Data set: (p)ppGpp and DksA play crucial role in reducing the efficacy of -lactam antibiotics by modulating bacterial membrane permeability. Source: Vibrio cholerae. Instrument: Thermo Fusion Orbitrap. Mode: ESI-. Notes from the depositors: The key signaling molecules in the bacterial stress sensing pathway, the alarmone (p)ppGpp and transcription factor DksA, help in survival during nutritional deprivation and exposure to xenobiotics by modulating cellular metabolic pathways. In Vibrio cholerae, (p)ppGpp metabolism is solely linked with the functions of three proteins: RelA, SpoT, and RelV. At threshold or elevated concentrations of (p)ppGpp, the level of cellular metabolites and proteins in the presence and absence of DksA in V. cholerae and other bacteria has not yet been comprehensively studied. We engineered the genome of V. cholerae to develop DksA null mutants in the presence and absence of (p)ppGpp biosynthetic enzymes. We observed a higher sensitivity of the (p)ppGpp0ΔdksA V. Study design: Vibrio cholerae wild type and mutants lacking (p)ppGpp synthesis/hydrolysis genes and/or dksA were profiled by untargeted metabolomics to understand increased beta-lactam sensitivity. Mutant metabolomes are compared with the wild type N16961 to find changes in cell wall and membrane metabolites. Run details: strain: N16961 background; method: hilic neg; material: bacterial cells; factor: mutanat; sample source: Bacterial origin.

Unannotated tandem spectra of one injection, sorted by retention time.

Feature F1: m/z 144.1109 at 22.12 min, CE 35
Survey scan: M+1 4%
+++ (>50%): [144.111; 99.925; 63.037; 61.988; 59.013]
++ (15-50%): [102.011; 61.938]

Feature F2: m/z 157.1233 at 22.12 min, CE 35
+++ (>50%): [59.014]

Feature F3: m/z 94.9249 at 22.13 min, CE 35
+++ (>50%): [76.969]
++ (15-50%): [84.910; 80.118; 65.569; 59.158; 55.643; 54.732; 54.574; 52.141; 50.351]

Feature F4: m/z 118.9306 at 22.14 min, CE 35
+++ (>50%): [59.014]

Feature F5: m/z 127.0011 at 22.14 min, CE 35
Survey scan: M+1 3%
+++ (>50%): [59.014]
+ (<15%): [87.095; 85.883; 67.023]

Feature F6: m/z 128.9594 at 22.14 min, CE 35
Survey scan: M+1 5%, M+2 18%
+++ (>50%): [109.995; 101.871; 94.105; 50.914]

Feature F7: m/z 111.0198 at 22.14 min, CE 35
+++ (>50%): [98.805; 86.296; 68.577; 58.417; 57.213; 55.684; 55.674; 52.629; 50.522]

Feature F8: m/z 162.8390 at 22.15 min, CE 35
+++ (>50%): [61.988]
++ (15-50%): [162.839; 143.917; 130.957; 101.894; 91.020]
+ (<15%): [66.032]

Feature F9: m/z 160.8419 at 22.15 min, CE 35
+++ (>50%): [160.842; 146.825; 138.044; 120.981; 61.988]

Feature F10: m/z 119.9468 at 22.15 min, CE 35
+++ (>50%): [59.014]
+ (<15%): [60.017]

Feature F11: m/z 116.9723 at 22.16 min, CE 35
+++ (>50%): [99.925; 59.013]
++ (15-50%): [112.869; 106.098; 86.930; 66.095]

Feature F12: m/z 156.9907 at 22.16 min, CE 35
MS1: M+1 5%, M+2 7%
+++ (>50%): [59.014]

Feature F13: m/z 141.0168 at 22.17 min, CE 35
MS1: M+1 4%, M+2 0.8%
+++ (>50%): [59.014]

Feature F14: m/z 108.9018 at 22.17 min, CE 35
+++ (>50%): [102.334; 86.083; 63.126; 53.905; 52.453]

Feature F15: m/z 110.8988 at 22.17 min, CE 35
+++ (>50%): [91.810; 86.403; 83.648; 67.653; 67.451; 66.659; 57.187; 56.813; 51.282]

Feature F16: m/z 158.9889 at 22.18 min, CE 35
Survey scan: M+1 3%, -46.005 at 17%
+++ (>50%): [59.014]
+ (<15%): [61.018]

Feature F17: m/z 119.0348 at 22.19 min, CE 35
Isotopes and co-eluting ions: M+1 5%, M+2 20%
+++ (>50%): [59.014]

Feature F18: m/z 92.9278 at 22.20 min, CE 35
+++ (>50%): [84.895; 65.014; 64.006; 59.013]

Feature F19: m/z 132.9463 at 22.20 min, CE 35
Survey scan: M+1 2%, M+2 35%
+++ (>50%): [59.013]
++ (15-50%): [120.697; 73.560; 65.998; 62.386; 61.377; 59.015]

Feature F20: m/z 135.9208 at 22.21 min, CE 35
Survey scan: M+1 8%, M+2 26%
+++ (>50%): [61.988]
++ (15-50%): [103.852; 54.953; 53.934]

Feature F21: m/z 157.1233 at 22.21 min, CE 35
+++ (>50%): [59.014]

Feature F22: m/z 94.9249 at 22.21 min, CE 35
+++ (>50%): [76.970]
++ (15-50%): [85.971; 85.053; 76.022]

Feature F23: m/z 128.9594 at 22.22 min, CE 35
+++ (>50%): [91.122; 60.368; 57.359; 55.022; 54.873; 54.577; 53.302; 52.501]

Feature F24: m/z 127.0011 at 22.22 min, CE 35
+++ (>50%): [59.013]
+ (<15%): [109.659; 97.902; 90.364; 71.764; 65.651; 64.486; 62.513; 54.520; 52.921; 50.591]

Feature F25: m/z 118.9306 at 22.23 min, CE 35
+++ (>50%): [59.014]

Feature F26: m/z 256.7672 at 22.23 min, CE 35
+++ (>50%): [108.901; 59.014]
+ (<15%): [136.864; 127.067; 61.964]

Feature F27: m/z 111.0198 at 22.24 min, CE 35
+++ (>50%): [104.490; 93.219; 91.881; 84.784; 79.755; 76.179; 63.600; 63.371; 55.969; 50.149]

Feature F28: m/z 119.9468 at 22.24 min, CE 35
+++ (>50%): [59.014]
+ (<15%): [60.017]

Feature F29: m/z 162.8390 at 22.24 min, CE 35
+++ (>50%): [61.988]
++ (15-50%): [162.839; 150.138; 145.072; 120.886; 104.037; 100.918; 83.945]

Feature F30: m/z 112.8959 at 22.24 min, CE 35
+++ (>50%): [105.155; 104.710; 86.483; 86.085; 81.515; 75.837; 74.043; 68.995; 63.357; 62.405; 57.771; 57.463; 56.662]

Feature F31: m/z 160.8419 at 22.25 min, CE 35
+++ (>50%): [160.841; 150.011; 59.013]
++ (15-50%): [149.998; 121.076; 95.044; 69.086; 65.068; 55.029; 51.939]

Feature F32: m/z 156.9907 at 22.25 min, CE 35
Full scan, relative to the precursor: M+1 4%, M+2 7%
+++ (>50%): [59.014]

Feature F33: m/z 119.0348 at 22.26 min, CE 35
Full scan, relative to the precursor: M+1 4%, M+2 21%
+++ (>50%): [59.014]

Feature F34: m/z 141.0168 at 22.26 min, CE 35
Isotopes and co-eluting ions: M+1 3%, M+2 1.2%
+++ (>50%): [59.014]

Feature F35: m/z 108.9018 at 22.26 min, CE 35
+++ (>50%): [103.892; 95.340; 83.399; 77.218; 74.136; 67.514; 66.596; 66.015; 64.499; 61.774; 60.666; 60.256; 59.772; 50.974]

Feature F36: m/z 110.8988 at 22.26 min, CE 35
+++ (>50%): [95.365; 90.496; 76.864; 53.293]

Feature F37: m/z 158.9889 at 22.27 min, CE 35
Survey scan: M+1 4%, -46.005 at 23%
+++ (>50%): [59.014]
+ (<15%): [61.018; 60.017]

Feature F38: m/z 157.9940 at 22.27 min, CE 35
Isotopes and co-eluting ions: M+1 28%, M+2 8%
+++ (>50%): [59.014]
++ (15-50%): [60.017]

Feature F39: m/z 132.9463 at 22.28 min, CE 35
+++ (>50%): [59.013]
++ (15-50%): [129.517; 123.175; 96.409; 96.277; 88.090; 76.290; 68.453; 68.233; 61.976; 61.736; 59.493; 58.443; 57.263; 51.536]

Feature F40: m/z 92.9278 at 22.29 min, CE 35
+++ (>50%): [65.411; 65.014; 59.013]
++ (15-50%): [71.738; 55.079; 54.589]
